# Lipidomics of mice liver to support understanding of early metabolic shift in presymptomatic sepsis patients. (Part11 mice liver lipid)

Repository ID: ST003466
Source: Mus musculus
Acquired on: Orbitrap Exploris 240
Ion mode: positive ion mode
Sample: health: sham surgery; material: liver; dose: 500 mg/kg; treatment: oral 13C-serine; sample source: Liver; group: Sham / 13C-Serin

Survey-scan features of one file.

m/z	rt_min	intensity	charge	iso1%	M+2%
876.435	7.86	2.1e5	-	-	-
804.061	7.86	2.1e5	-	-	-
412.272	7.86	1.9e5	-	-	-
778.472	7.87	1.1e6	1	50	22
813.611	7.87	8.6e5	-	-	-
846.457	7.87	5.9e5	1	64	-
875.558	7.87	3.3e5	-	-	-
236.168	7.87	2.9e5	-	-	-
782.029	7.88	4.4e5	-	-	-
825.479	7.88	3.4e5	-	-	-
814.444	7.88	2.1e5	-	-	-
836.426	7.88	1.5e5	-	-	-
794.568	7.89	4.7e5	-	-	-
470.368	7.89	1.5e5	-	-	-
908.429	7.91	2.4e5	-	-	-
914.446	7.91	2.2e5	-	-	-
718.530	7.95	1.9e5	-	-	-
760.202	7.96	2.8e5	1	68	-
846.600	7.97	3.6e5	-	-	-
242.121	7.98	2.5e5	-	-	-
737.542	7.99	1.5e5	-	-	-
948.200	8.00	5.7e5	-	-	-
429.089	8.00	2.6e5	-	-	-
996.309	8.00	1.6e5	-	-	-
300.062	8.00	1.5e5	-	-	-
925.392	8.02	9.0e5	1	91	46
925.367	8.02	6.8e5	1	72	-
938.286	8.02	6.4e5	-	-	-
355.070	8.02	5.7e5	1	36	-
878.282	8.02	5.2e5	1	85	95
655.122	8.02	2.5e5	-	-	-
971.314	8.02	2.5e5	-	-	-
700.427	8.02	1.9e5	-	-	-
680.524	8.02	1.7e5	-	-	-
396.332	8.02	1.4e5	-	-	-
793.594	8.03	1.1e6	1	22	-
951.282	8.03	9.1e5	-	-	-
889.231	8.03	7.7e5	-	-	-
815.214	8.03	7.2e5	1	64	63
939.287	8.03	6.8e5	1	67	41
